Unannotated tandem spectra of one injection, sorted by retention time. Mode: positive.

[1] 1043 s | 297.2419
"m/e","Abund [%]"
"95.086","100"
"81.070","57"
"279.232","54"
"109.101","49"
"57.071","42"
"95.050","37"
"67.055","30"
"71.086","30"
"83.086","26"
"123.117","24"
"69.071","22"
"109.065","19"
"121.101","17"
"97.101","17"
"85.065","16"
"93.070","15"
"81.034","14"
"107.086","14"
"137.132","14"
"55.055","14"
"119.086","14"
"71.050","13"
"135.117","13"
"97.065","8"
"139.075","8"
"91.055","8"
"125.096","8"
"99.080","7"

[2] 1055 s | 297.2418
"m/e","Abund [%]"
"95.086","100"
"109.101","60"
"81.070","59"
"95.049","49"
"83.086","40"
"57.071","36"
"69.071","29"
"279.231","29"
"67.055","27"
"71.086","25"
"93.070","23"
"85.102","22"
"121.101","21"
"109.065","19"
"107.086","19"
"221.190","16"
"123.117","16"
"97.102","16"
"85.065","15"
"71.050","15"
"135.117","13"
"81.034","12"
"83.049","11"
"97.065","8"
"133.101","8"
"280.235","7"
"55.055","7"
"79.055","7"

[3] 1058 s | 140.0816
"m/e","Abund [%]"
"100.076","100"
"98.072","54"
"140.081","30"
"98.984","23"
"122.071","20"
"138.102","19"
"99.056","18"
"58.029","13"
"97.076","11"
"56.050","9"
"95.061","8"
"99.092","7"
"58.066","6"
"59.061","6"
"81.045","5"
"83.061","4"
"57.045","4"
"94.066","4"
"70.066","4"
"121.076","4"
"98.048","4"
"98.097","4"
"82.066","4"
"95.086","4"
"96.081","4"
"123.092","4"
"71.061","3"
"85.040","3"

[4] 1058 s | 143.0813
"m/e","Abund [%]"
"101.071","100"
"85.040","53"
"59.061","31"
"100.076","29"
"60.045","20"
"84.045","14"
"121.966","9"
"100.087","8"
"143.081","6"
"58.066","5"
"100.051","5"
"56.050","4"
"102.075","4"
"99.055","4"
"83.061","4"
"102.067","4"
"99.092","4"
"103.050","4"
"70.066","3"
"97.076","3"
"84.081","3"
"84.056","3"
"86.060","3"
"85.076","3"
"125.107","3"
"98.072","3"
"72.081","2"

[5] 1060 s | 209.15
"m/e","Abund [%]"
"168.076","100"
"150.066","25"
"209.153","14"
"169.080","5"
"124.087","2"

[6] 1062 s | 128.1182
"m/e","Abund [%]"
"111.092","100"
"70.066","74"
"85.076","62"
"59.061","37"
"85.040","36"
"87.056","33"
"126.066","21"
"68.050","16"
"128.118","15"
"126.102","15"
"83.061","13"
"84.056","13"
"84.081","13"
"60.045","10"
"109.076","9"
"55.055","8"
"88.076","8"
"87.092","8"
"58.066","7"
"86.060","7"
"69.070","7"
"112.095","7"
"109.101","6"
"86.097","6"
"82.066","5"
"83.050","5"
"56.050","4"
"84.045","4"

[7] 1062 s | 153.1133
"m/e","Abund [%]"
"112.087","100"
"153.113","79"
"110.071","78"
"111.092","68"
"70.066","46"
"112.051","43"
"109.076","39"
"89.060","29"
"111.080","29"
"136.086","28"
"95.061","28"
"124.087","28"
"83.061","26"
"72.081","21"
"151.097","19"
"111.055","19"
"85.076","19"
"69.045","18"
"68.050","17"
"111.067","16"
"71.061","15"
"97.076","15"
"151.086","12"
"96.081","11"
"113.071","11"
"94.065","10"
"72.045","10"
"59.061","10"

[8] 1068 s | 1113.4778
"m/e","Abund [%]"
"134.096","100"
"684.215","81"
"373.186","79"
"110.096","77"
"500.168","69"
"156.101","48"
"217.133","44"
"200.107","30"
"685.219","27"
"224.164","23"
"160.111","23"
"245.127","20"
"129.065","19"
"557.235","18"
"501.171","16"
"189.138","15"
"419.190","13"
"374.189","11"
"117.070","11"
"172.112","11"
"528.171","10"
"235.143","9"
"86.097","9"
"401.182","9"
"127.989","9"
"702.226","7"
"272.163","7"
"502.167","6"

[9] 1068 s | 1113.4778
"m/e","Abund [%]"
"134.096","100"
"110.097","78"
"373.186","75"
"500.168","59"
"156.102","48"
"684.215","46"
"217.133","42"
"200.107","28"
"160.112","27"
"224.164","24"
"245.128","22"
"685.219","21"
"686.217","20"
"374.190","16"
"501.172","15"
"557.233","14"
"129.066","13"
"502.167","13"
"127.989","12"
"189.138","11"
"401.179","10"
"172.112","10"
"117.070","9"
"86.097","9"
"528.163","9"
"419.192","8"
"135.099","8"
"235.143","8"

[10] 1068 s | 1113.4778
"m/e","Abund [%]"
"134.096","100"
"373.186","79"
"110.096","79"
"156.101","52"
"500.168","42"
"684.215","37"
"217.133","36"
"200.106","32"
"224.164","27"
"160.112","27"
"686.216","25"
"374.188","24"
"685.218","24"
"502.166","24"
"501.171","20"
"245.127","17"
"189.138","16"
"129.066","14"
"401.180","11"
"235.144","11"
"135.099","11"
"557.234","11"
"172.111","10"
"117.070","10"
"86.097","9"
"687.215","8"
"218.136","7"
"419.190","7"

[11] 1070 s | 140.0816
"m/e","Abund [%]"
"100.076","100"
"98.072","70"
"140.081","39"
"122.071","28"
"99.056","27"
"138.102","22"
"58.029","20"
"97.076","18"
"98.984","18"
"95.061","12"
"56.050","12"
"99.092","11"
"59.061","8"
"58.066","8"
"82.066","6"
"57.045","6"
"98.048","6"
"81.045","6"
"70.066","6"
"96.056","5"
"98.097","5"
"111.092","5"
"123.092","5"
"83.061","5"
"121.076","5"
"94.065","5"
"96.081","4"
"72.081","4"

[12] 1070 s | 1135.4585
"m/e","Abund [%]"
"1008.477","100"
"1009.476","52"
"1135.458","46"
"1010.491","22"
"134.096","19"
"110.097","14"
"156.101","12"
"246.109","12"
"712.304","7"
"395.170","6"
"871.393","6"
"597.224","5"
"825.394","5"
"178.083","5"
"618.286","5"
"373.185","5"
"200.106","4"
"758.317","4"
"551.225","4"
"374.191","4"
"245.128","4"
"135.098","4"
"217.133","4"
"503.167","4"
"396.168","3"
"608.303","3"
"795.384","3"
"263.921","3"

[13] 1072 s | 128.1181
"m/e","Abund [%]"
"111.092","100"
"70.066","72"
"85.076","64"
"59.061","34"
"85.040","24"
"87.056","23"
"128.118","17"
"126.102","15"
"83.061","14"
"68.050","14"
"126.066","13"
"109.076","11"
"84.056","10"
"84.081","10"
"60.045","10"
"86.060","7"
"88.076","7"
"58.066","6"
"87.092","6"
"112.095","6"
"82.066","5"
"56.050","4"
"86.097","4"
"72.082","4"
"55.055","4"
"71.069","4"
"69.070","4"
"86.007","4"

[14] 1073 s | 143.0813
"m/e","Abund [%]"
"101.071","100"
"85.040","55"
"59.061","37"
"100.076","27"
"60.045","21"
"84.045","15"
"121.966","12"
"100.087","10"
"100.051","7"
"143.081","7"
"58.066","6"
"102.075","5"
"56.050","5"
"83.061","5"
"97.076","4"
"99.092","4"
"102.067","4"
"103.050","4"
"99.056","4"
"84.081","4"
"85.076","3"
"70.066","3"
"98.072","3"
"86.060","3"
"125.107","3"
"72.081","3"
"84.056","3"
"55.055","2"

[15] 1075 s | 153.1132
"m/e","Abund [%]"
"112.087","100"
"153.113","80"
"110.071","71"
"111.092","64"
"70.066","52"
"112.051","34"
"109.076","33"
"95.061","28"
"111.080","27"
"136.087","26"
"83.061","22"
"124.087","22"
"151.097","22"
"68.050","21"
"72.081","19"
"69.045","16"
"89.060","16"
"111.056","15"
"85.076","15"
"97.076","14"
"71.061","14"
"111.067","11"
"72.045","10"
"96.081","10"
"113.071","9"
"151.086","9"
"97.010","9"
"126.102","8"

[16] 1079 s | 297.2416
"m/e","Abund [%]"
"95.086","100"
"95.049","65"
"81.070","63"
"109.101","52"
"57.071","42"
"279.231","36"
"69.071","26"
"83.086","26"
"71.086","25"
"67.055","23"
"85.102","22"
"93.070","22"
"221.189","19"
"99.044","19"
"107.086","19"
"139.075","18"
"81.034","18"
"123.116","17"
"109.065","17"
"97.065","17"
"83.049","15"
"121.101","14"
"85.065","13"
"153.090","12"
"111.080","12"
"71.050","8"
"97.101","8"
"119.085","7"

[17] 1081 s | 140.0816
"m/e","Abund [%]"
"100.076","100"
"98.072","72"
"140.081","39"
"122.071","29"
"99.056","27"
"138.102","21"
"97.076","20"
"58.029","18"
"98.984","13"
"99.092","11"
"56.050","11"
"95.061","10"
"59.061","9"
"70.066","8"
"82.066","8"
"58.066","8"
"123.092","7"
"98.048","6"
"57.045","6"
"83.061","6"
"81.045","6"
"96.056","6"
"96.081","6"
"98.097","5"
"68.050","5"
"71.061","5"
"121.076","4"
"94.065","4"

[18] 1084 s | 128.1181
"m/e","Abund [%]"
"111.092","100"
"70.066","74"
"85.076","67"
"59.061","37"
"85.040","24"
"87.056","20"
"126.102","17"
"128.118","17"
"68.050","14"
"83.061","14"
"126.066","13"
"109.076","12"
"60.045","11"
"84.081","10"
"84.056","9"
"58.066","7"
"112.095","7"
"88.076","6"
"87.092","6"
"86.060","6"
"86.097","5"
"82.066","5"
"86.007","5"
"56.050","4"
"72.081","4"
"69.071","4"
"81.045","4"
"55.055","4"

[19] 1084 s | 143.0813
"m/e","Abund [%]"
"101.071","100"
"85.040","50"
"59.061","39"
"100.076","28"
"60.045","21"
"84.045","13"
"121.966","13"
"100.087","12"
"100.051","8"
"143.081","6"
"83.061","6"
"58.066","6"
"56.050","6"
"97.076","5"
"99.092","5"
"84.081","5"
"102.074","5"
"102.067","5"
"85.076","4"
"125.107","4"
"99.056","4"
"70.066","4"
"98.071","4"
"103.050","4"
"86.060","3"
"84.056","3"
"72.081","3"
"125.071","2"

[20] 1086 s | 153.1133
"m/e","Abund [%]"
"112.087","100"
"153.113","82"
"110.071","70"
"111.092","70"
"70.066","51"
"112.051","33"
"109.076","31"
"95.061","28"
"136.087","28"
"111.080","27"
"124.087","24"
"151.097","21"
"72.081","21"
"83.061","20"
"68.050","19"
"85.076","19"
"111.055","17"
"69.045","15"
"71.061","14"
"89.060","14"
"97.076","13"
"72.045","12"
"59.061","11"
"151.086","10"
"111.067","10"
"58.066","10"
"96.081","9"
"97.010","9"

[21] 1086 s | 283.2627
"m/e","Abund [%]"
"95.086","100"
"69.070","96"
"101.060","76"
"57.071","71"
"81.070","64"
"83.086","56"
"283.261","56"
"55.055","55"
"83.050","54"
"71.086","50"
"109.101","47"
"67.055","41"
"97.101","34"
"71.050","28"
"135.116","27"
"97.065","26"
"85.101","23"
"265.251","21"
"111.117","18"
"107.085","18"
"121.101","9"
"123.116","9"
"149.132","9"
"247.241","8"
"93.070","8"
"59.050","8"
"89.060","8"
"111.080","7"

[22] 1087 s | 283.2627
"m/e","Abund [%]"
"69.070","100"
"95.086","97"
"283.262","90"
"57.071","89"
"101.060","86"
"83.086","70"
"81.070","69"
"71.086","57"
"55.055","50"
"97.101","48"
"83.050","47"
"67.055","45"
"97.065","39"
"71.050","39"
"109.101","38"
"85.102","33"
"135.116","30"
"85.029","29"
"107.086","23"
"121.101","22"
"149.132","21"
"93.070","21"
"265.251","20"
"247.242","19"
"111.117","17"
"123.117","12"
"89.060","10"
"115.075","9"

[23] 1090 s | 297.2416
"m/e","Abund [%]"
"95.086","100"
"81.070","70"
"95.049","54"
"71.086","36"
"109.101","36"
"57.071","34"
"83.086","29"
"67.055","27"
"69.071","22"
"279.230","21"
"123.117","20"
"109.065","19"
"221.190","18"
"107.086","18"
"97.065","18"
"81.034","18"
"93.070","18"
"153.091","17"
"85.102","16"
"121.101","15"
"97.102","14"
"71.050","13"
"83.049","13"
"99.044","11"
"139.075","11"
"135.116","11"
"85.065","10"
"133.101","10"

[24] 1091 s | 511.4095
"m/e","Abund [%]"
"169.034","100"
"455.346","68"
"69.045","41"
"456.349","31"
"96.995","18"
"170.034","11"
"151.023","9"
"405.319","4"
"192.050","3"
"171.013","3"
"97.995","3"
"95.086","3"
"67.055","3"
"57.071","2"
"155.019","2"
"79.054","2"
"111.011","2"
"81.070","2"
"55.055","2"
"71.086","2"
"254.246","2"
"437.155","2"
"69.070","2"

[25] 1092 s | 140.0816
"m/e","Abund [%]"
"100.076","100"
"98.072","86"
"140.081","49"
"99.056","38"
"122.071","34"
"58.029","30"
"138.102","24"
"97.076","21"
"56.050","17"
"95.061","13"
"59.061","12"
"98.048","12"
"99.092","11"
"70.066","11"
"98.984","10"
"58.066","10"
"82.065","9"
"57.045","8"
"98.097","8"
"83.061","8"
"81.045","8"
"123.092","7"
"68.050","7"
"100.051","7"
"72.045","6"
"96.056","6"
"94.065","6"
"121.076","6"

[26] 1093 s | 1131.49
"m/e","Abund [%]"
"134.096","100"
"110.097","92"
"156.101","55"
"200.106","40"
"217.133","30"
"160.112","29"
"516.164","28"
"373.186","28"
"518.166","25"
"224.164","24"
"702.218","23"
"399.165","19"
"700.211","16"
"245.127","14"
"143.984","13"
"86.097","13"
"189.138","13"
"117.070","13"
"401.180","12"
"517.167","12"
"135.100","11"
"235.143","10"
"172.111","9"
"701.209","9"
"111.100","9"
"419.187","8"
"703.218","8"
"374.188","7"

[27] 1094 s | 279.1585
"m/e","Abund [%]"
"149.023","100"
"57.071","14"
"150.026","10"
"85.029","5"

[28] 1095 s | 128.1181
"m/e","Abund [%]"
"111.092","100"
"70.066","77"
"85.076","72"
"59.061","40"
"85.040","25"
"87.056","25"
"128.118","17"
"126.066","16"
"126.102","16"
"83.061","14"
"109.076","14"
"68.050","14"
"60.045","13"
"84.081","13"
"84.056","10"
"58.066","8"
"86.060","7"
"112.095","7"
"87.092","6"
"86.097","6"
"82.066","6"
"88.076","5"
"56.050","5"
"72.081","5"
"69.071","4"
"81.045","4"
"99.092","3"
"86.080","3"

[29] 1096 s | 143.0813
"m/e","Abund [%]"
"101.071","100"
"85.040","38"
"59.061","33"
"100.076","22"
"60.045","18"
"84.045","15"
"121.966","15"
"100.087","10"
"100.051","6"
"143.081","6"
"56.050","5"
"102.067","5"
"58.066","5"
"99.092","5"
"102.075","5"
"97.076","5"
"83.061","4"
"70.066","4"
"84.081","4"
"99.056","4"
"85.076","3"
"125.107","3"
"98.071","3"
"72.081","3"
"86.060","2"
"84.056","2"
"98.097","2"

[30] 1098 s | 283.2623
"m/e","Abund [%]"
"85.029","100"
"95.086","61"
"69.070","57"
"101.060","54"
"57.071","46"
"81.070","37"
"109.101","35"
"83.086","33"
"71.086","32"
"83.049","32"
"67.055","31"
"97.101","26"
"71.050","24"
"55.055","24"
"283.261","23"
"99.044","22"
"135.116","18"
"85.101","16"
"89.060","16"
"121.101","16"
"93.070","15"
"107.086","14"
"97.065","14"
"281.245","13"
"123.116","11"
"115.075","10"
"149.132","10"
"86.032","9"

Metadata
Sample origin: Streptomyces griseoflavus
Instrument: Q Exactive
Preparation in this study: LC-purified hormaomycin analysed on a Q Exactive mass spectrometer.
Run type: standard
Material: hormaomycin (LC purified)
Strain: W384
Method: Q Exactive
Data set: hormaomycin (Streptomyces griseoflavus W384)
MassIVE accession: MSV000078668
